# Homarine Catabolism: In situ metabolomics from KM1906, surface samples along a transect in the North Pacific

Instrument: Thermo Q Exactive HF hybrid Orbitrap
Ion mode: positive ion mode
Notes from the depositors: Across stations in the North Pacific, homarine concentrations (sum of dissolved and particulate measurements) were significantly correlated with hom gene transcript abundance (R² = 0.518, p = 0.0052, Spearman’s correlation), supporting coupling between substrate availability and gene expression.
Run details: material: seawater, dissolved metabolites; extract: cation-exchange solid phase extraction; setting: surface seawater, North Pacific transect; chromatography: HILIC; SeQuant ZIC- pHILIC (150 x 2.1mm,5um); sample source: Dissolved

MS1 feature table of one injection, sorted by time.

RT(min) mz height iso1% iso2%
0.13 365.104 5.7e4 - -
0.13 73.079 4.6e4 - -
0.13 354.099 4.1e4 - -
0.13 388.212 4.0e4 - -
0.13 150.128 2.8e4 - -
0.15 312.230 4.6e4 - -
0.15 452.295 3.5e4 - -
0.15 84.056 2.5e4 - -
0.15 149.014 2.4e4 - -
0.16 66.035 3.4e4 - -
0.16 436.177 2.7e4 - -
0.18 74.061 6.8e4 - -
0.18 408.146 4.8e4 - -
0.18 136.112 3.7e4 - -
0.18 170.154 1.9e4 - -
0.20 286.213 4.2e4 - -
0.20 215.164 3.5e4 - -
0.20 356.280 2.6e4 - -
0.20 116.053 2.2e4 - -
0.21 343.296 4.9e4 - -
0.21 130.065 4.2e4 - -
0.21 93.041 3.7e4 - -
0.21 213.094 1.7e4 - -
0.23 141.113 7.2e4 - -
0.23 134.097 3.2e4 - -
0.23 358.234 2.8e4 - -
0.23 325.081 2.3e4 - -
0.23 275.278 1.6e4 - -
0.24 110.072 3.4e4 - -
0.24 382.083 2.8e4 - -
0.24 297.042 2.4e4 - -
0.24 150.092 2.0e4 - -
0.24 169.134 1.6e4 - -
0.24 138.055 1.6e4 - -
0.24 82.066 1.5e4 - -
0.26 381.384 2.6e4 - -
0.26 437.346 1.9e4 - -
0.26 196.081 1.9e4 - -
0.26 261.144 1.8e4 - -
0.26 164.107 1.7e4 - -
0.28 315.301 3.9e4 - -
0.28 242.223 1.8e4 - -
0.29 186.953 2.4e4 - -
0.29 208.170 2.4e4 - -
0.29 154.087 1.9e4 - -
0.29 88.022 1.9e4 - -
0.31 209.013 2.0e4 - -
0.32 88.096 3.4e4 - -
0.32 73.040 2.4e4 - -
0.32 156.991 2.1e4 - -
0.32 131.163 2.0e4 - -
0.32 138.092 2.0e4 - -
0.34 288.113 4.4e4 - -
0.34 181.015 2.0e4 - -
0.34 208.935 1.8e4 - -
0.34 188.128 1.6e4 - -
0.34 152.128 1.5e4 - -
0.35 141.114 6.7e4 - -
0.35 212.033 2.9e4 - -
0.35 120.056 1.9e4 - -
0.35 130.123 1.7e4 - -
0.37 287.121 1.6e4 - -
0.38 239.128 1.8e4 - -
0.38 149.096 1.6e4 - -
0.38 261.144 1.5e4 - -
0.40 255.075 2.6e4 - -
0.40 225.135 2.0e4 - -
0.42 184.038 2.4e4 - -
0.42 166.087 1.6e4 - -
0.42 198.113 1.5e4 - -
0.43 246.243 1.7e4 - -
0.45 141.114 6.8e4 - -
0.45 105.045 3.3e4 - -
0.45 227.212 1.6e4 - -
0.46 243.207 2.2e4 - -
0.46 427.141 1.9e4 - -
0.46 210.029 1.4e4 - -
0.48 708.512 4.2e4 - -
0.48 104.037 2.0e4 - -
0.48 314.148 2.0e4 - -
0.48 227.375 1.6e4 - -
0.49 234.918 2.4e4 - -
0.49 377.244 1.8e4 - -
0.49 123.081 1.5e4 - -
0.51 371.327 1.6e4 - -
0.52 339.088 2.7e4 - -
0.52 302.306 1.7e4 - -
0.54 384.359 3.5e4 - -
0.54 243.055 3.2e4 - -
0.54 183.030 2.0e4 - -
0.54 384.146 1.9e4 - -
0.54 213.065 1.6e4 - -
0.54 334.311 1.5e4 - -
0.54 182.118 1.5e4 - -
0.55 383.114 1.6e4 - -
0.55 100.040 1.5e4 - -
0.57 216.067 1.4e4 - -
0.59 84.045 1.4e4 - -
0.64 251.223 1.6e4 - -
0.65 105.074 4.3e4 - -
0.65 227.369 2.1e4 - -
0.65 193.095 1.9e4 - -
0.65 156.102 1.7e4 - -
0.65 138.091 1.5e4 - -
0.67 218.212 2.2e4 - -
0.67 208.170 2.1e4 - -
0.67 399.891 1.9e4 - -
0.67 537.167 1.7e4 - -
0.67 533.281 1.5e4 - -
0.68 89.060 2.3e4 - -
0.68 193.134 2.1e4 - -
0.68 117.066 1.8e4 - -
0.68 71.050 1.7e4 - -
0.68 120.056 1.7e4 - -
0.68 381.384 1.5e4 - -
0.68 334.945 1.4e4 - -
0.70 355.369 2.2e4 - -
0.70 227.201 2.0e4 - -
0.70 105.034 1.5e4 - -
0.70 88.022 1.5e4 - -
0.71 209.154 1.7e4 - -
0.71 275.278 1.5e4 - -
0.71 240.171 1.5e4 - -
0.73 249.185 1.7e4 - -
0.73 497.970 1.5e4 - -
0.76 165.139 1.7e4 - -
0.78 316.285 1.5e4 - -
0.79 227.366 1.9e4 - -
0.79 552.871 1.7e4 - -
0.79 119.086 1.6e4 - -
0.81 141.114 7.4e4 - -
0.81 166.050 2.1e4 - -
0.81 192.138 1.4e4 - -
0.82 105.045 3.4e4 - -
0.85 270.038 1.8e4 - -
0.85 157.123 1.5e4 - -
0.87 227.362 1.7e4 - -
0.89 90.111 1.6e4 - -
0.93 306.181 1.8e4 - -
0.93 537.166 1.7e4 - -
0.93 100.040 1.7e4 - -
0.93 197.154 1.6e4 - -
0.93 239.128 1.6e4 - -
0.96 268.155 1.6e4 - -
0.96 427.141 1.6e4 - -
0.99 401.887 2.1e4 - -
1.01 168.946 2.7e4 - -
1.01 338.056 2.4e4 - -
1.01 246.243 1.7e4 - -
1.03 85.051 6.1e4 - -
1.03 111.056 5.7e4 - -
1.03 144.081 4.1e4 - -
1.03 106.066 4.0e4 - -
1.03 117.103 2.7e4 - -
1.03 136.062 2.0e4 - -
1.03 126.066 2.0e4 - -
1.03 382.130 2.0e4 - -
1.03 108.045 1.5e4 - -
1.04 96.056 7.2e4 - -
1.04 69.045 5.6e4 - -
1.04 120.056 4.9e4 - -
1.04 107.061 4.6e4 - -
1.04 110.072 3.8e4 - -
1.04 123.056 3.3e4 - -
1.04 111.067 3.0e4 - -
1.04 198.149 1.6e4 - -
1.04 230.065 1.6e4 - -
1.06 105.070 2.7e4 - -
1.06 166.975 2.2e4 - -
1.06 191.111 2.0e4 - -
1.06 227.358 1.9e4 - -
1.06 164.107 1.8e4 - -
1.06 230.175 1.8e4 - -
1.06 183.102 1.7e4 - -
1.07 156.102 1.6e4 - -
1.07 84.045 1.6e4 - -
1.09 354.051 3.7e4 - -
1.09 138.066 2.5e4 - -
1.09 256.059 2.5e4 - -
1.09 78.956 1.8e4 - -
1.09 340.349 1.6e4 - -
1.09 431.385 1.4e4 - -
1.10 202.144 1.9e4 - -
1.12 319.055 1.5e4 - -
1.12 216.067 1.4e4 - -
1.13 84.056 2.5e4 - -
1.13 170.118 1.7e4 - -
1.15 193.095 1.6e4 - -
1.15 142.996 1.5e4 - -
1.15 185.117 1.5e4 - -
1.17 125.082 2.4e4 - -
1.18 234.186 3.4e4 - -
1.18 126.092 2.1e4 - -
1.18 160.023 1.8e4 - -
1.18 275.278 1.4e4 - -
1.18 165.139 1.4e4 - -
1.20 382.877 1.9e4 - -
1.20 181.015 1.8e4 - -
1.20 371.327 1.8e4 - -
1.20 251.985 1.6e4 - -
1.20 153.077 1.5e4 - -
1.20 464.374 1.5e4 - -
1.21 292.014 7.4e4 - -
1.23 240.142 4.3e4 - -
1.23 103.087 3.3e4 - -
1.23 353.936 2.4e4 - -
1.23 133.064 1.6e4 - -
1.23 129.139 1.5e4 - -
1.23 198.113 1.5e4 - -
1.24 208.128 4.0e4 - -
1.24 195.123 2.2e4 - -
1.24 284.295 1.5e4 - -
1.26 552.872 1.5e4 - -
1.27 227.352 1.9e4 - -
1.27 482.406 1.7e4 - -
1.29 438.380 2.2e4 - -
1.29 227.201 1.8e4 - -
1.29 258.086 1.7e4 - -
1.29 304.176 1.5e4 - -
1.30 104.107 1.7e4 - -
1.32 322.910 1.8e4 - -
1.32 208.181 1.5e4 - -
1.34 187.127 3.1e4 - -
1.34 278.903 2.2e4 - -
1.34 262.144 1.9e4 - -
1.34 182.027 1.7e4 - -
1.35 223.977 4.8e4 - -
1.35 420.333 1.7e4 - -
1.37 399.109 2.3e4 - -
1.37 271.275 1.5e4 - -
1.37 209.013 1.5e4 - -
1.37 138.092 1.4e4 - -
1.38 106.053 2.9e4 - -
1.38 278.212 1.6e4 - -
1.40 312.041 2.4e4 - -
1.40 235.081 2.3e4 - -
1.41 360.181 2.1e4 - -
1.41 170.118 1.6e4 - -
1.41 318.301 1.6e4 - -
1.41 157.122 1.5e4 - -
1.43 335.011 7.1e4 - -
1.43 629.196 3.7e4 - -
1.43 371.102 2.9e4 - -
1.43 198.149 1.7e4 - -
1.44 554.177 7.1e4 42 30
1.44 251.991 5.0e4 - -
1.44 702.214 4.7e4 - -
1.44 444.405 4.5e4 - -
1.44 628.195 4.4e4 - -
1.44 480.158 4.2e4 41 -
1.44 472.437 4.2e4 - -
1.44 464.374 3.9e4 - -
1.44 223.064 3.7e4 - -
1.44 560.471 3.6e4 - -
1.44 318.028 3.5e4 - -
1.44 610.185 3.1e4 44 -
1.44 776.233 2.8e4 - -
1.44 416.374 2.7e4 - -
1.44 419.316 2.6e4 - -
1.44 630.194 2.5e4 - -
1.44 463.131 2.3e4 - -
1.44 704.213 1.9e4 - -
1.44 391.074 1.8e4 - -
1.44 302.306 1.7e4 - -
1.44 182.118 1.6e4 - -
1.46 436.343 7.2e4 35 -
1.46 389.112 4.2e4 - -
1.46 532.440 3.7e4 47 -
1.46 297.083 3.5e4 - -
1.46 684.203 2.3e4 - -
1.46 406.139 1.8e4 - -
1.46 482.406 1.4e4 - -
1.48 317.171 5.2e4 - -
1.48 345.202 5.1e4 - -
1.48 536.166 4.0e4 52 -
1.48 256.264 3.6e4 - -
1.48 348.202 2.7e4 - -
1.48 427.378 2.1e4 - -
1.49 488.301 2.8e4 - -
1.49 153.077 1.9e4 - -
1.49 246.243 1.8e4 - -
1.51 319.139 6.3e4 - -
1.51 146.980 5.7e4 - -
1.51 170.154 1.8e4 - -
1.52 268.155 3.3e4 - -
1.52 313.176 2.6e4 - -
1.54 329.006 2.2e4 - -
1.54 213.185 1.8e4 - -
1.56 199.170 4.8e4 - -
1.56 190.050 4.7e4 - -
1.56 473.265 4.2e4 - -
1.56 260.165 2.4e4 - -
1.56 251.223 1.5e4 - -
1.57 294.952 7.4e4 - -
1.57 322.186 5.0e4 - -
1.57 354.099 4.4e4 - -
1.57 335.979 4.0e4 - -
1.57 150.027 3.3e4 - -
1.57 288.254 2.9e4 - -
1.57 356.244 2.4e4 - -
1.57 265.179 2.1e4 - -
1.57 225.185 2.0e4 - -
1.57 330.264 1.9e4 - -
1.57 104.037 1.6e4 - -
1.59 292.223 7.1e4 - -
1.59 313.997 6.6e4 - -
1.59 205.144 5.9e4 - -
1.59 87.045 5.7e4 - -
1.59 222.170 5.5e4 - -
1.59 277.129 5.1e4 - -
1.59 280.176 3.2e4 - -
1.59 269.148 2.8e4 - -
1.59 304.176 2.5e4 - -
1.59 403.264 2.3e4 - -
1.59 249.206 2.2e4 - -
1.60 185.154 7.0e4 - -
1.60 250.165 6.3e4 - -
1.60 293.196 5.2e4 - -
1.60 234.170 4.4e4 - -
1.60 254.139 4.2e4 - -
1.60 283.133 3.5e4 - -
1.60 202.180 3.4e4 - -
1.60 256.191 3.1e4 - -
1.60 189.149 3.0e4 - -
1.60 294.155 3.0e4 - -
1.60 261.110 2.9e4 - -
1.60 279.181 2.9e4 - -
1.60 308.207 2.7e4 - -
1.60 227.103 2.4e4 - -
1.60 298.238 2.1e4 - -
1.62 310.223 6.6e4 - -
1.62 213.149 6.6e4 - -
1.62 258.207 6.5e4 - -
1.62 285.189 5.7e4 - -
1.62 391.961 4.5e4 - -
1.62 324.238 3.6e4 - -
1.62 474.894 3.2e4 - -
1.62 186.185 3.0e4 - -
1.62 396.917 2.7e4 - -
1.62 294.191 2.6e4 - -
1.62 228.105 2.5e4 - -
1.62 265.123 2.3e4 - -
1.62 266.160 2.3e4 - -
1.63 314.233 7.1e4 - -
1.63 272.143 6.7e4 - -
1.63 199.133 6.4e4 - -
1.63 316.189 6.1e4 - -
1.63 328.191 3.7e4 - -
1.63 155.047 3.4e4 - -
1.63 272.222 3.4e4 - -
1.63 236.165 3.2e4 - -
1.63 93.045 3.0e4 - -
1.63 469.939 2.9e4 - -
1.63 302.197 2.8e4 - -
1.63 318.228 2.6e4 - -
1.63 270.207 2.5e4 - -
1.63 303.138 2.0e4 - -
1.63 264.160 1.9e4 - -
1.65 225.149 7.4e4 - -
1.65 211.170 5.9e4 - -
1.65 223.169 4.0e4 - -
1.65 302.233 3.4e4 - -
1.65 167.143 2.8e4 - -
1.65 298.201 2.5e4 - -
1.65 316.248 2.2e4 - -
1.66 217.089 6.7e4 - -
1.66 221.154 5.6e4 - -
1.66 140.011 5.3e4 - -
1.66 221.138 4.9e4 - -
1.66 287.179 4.1e4 - -
1.66 274.165 3.3e4 - -
1.66 192.123 3.1e4 - -
1.66 270.170 2.3e4 - -
1.66 346.223 2.1e4 - -
1.68 238.165 7.6e4 - -
1.68 266.196 6.4e4 - -
1.68 215.164 6.1e4 - -
1.68 237.091 5.8e4 - -
1.68 249.170 5.0e4 - -
1.68 82.053 4.9e4 - -
1.68 235.169 3.9e4 - -
1.68 233.175 3.7e4 - -
1.68 193.159 3.3e4 - -
1.68 135.081 3.3e4 - -
1.68 147.117 3.1e4 - -
1.68 177.091 2.0e4 - -
1.69 252.217 6.9e4 - -
1.69 309.227 6.4e4 - -
1.69 178.123 5.9e4 - -
1.69 255.102 5.5e4 - -
1.69 119.086 5.4e4 - -
1.69 161.133 4.5e4 - -
1.69 246.207 4.4e4 - -
1.69 326.254 4.3e4 - -
1.69 242.175 3.9e4 - -
1.69 149.133 3.6e4 - -
1.69 151.148 3.2e4 - -
1.69 178.986 3.2e4 - -
1.69 204.139 3.0e4 - -
1.69 151.097 2.8e4 - -
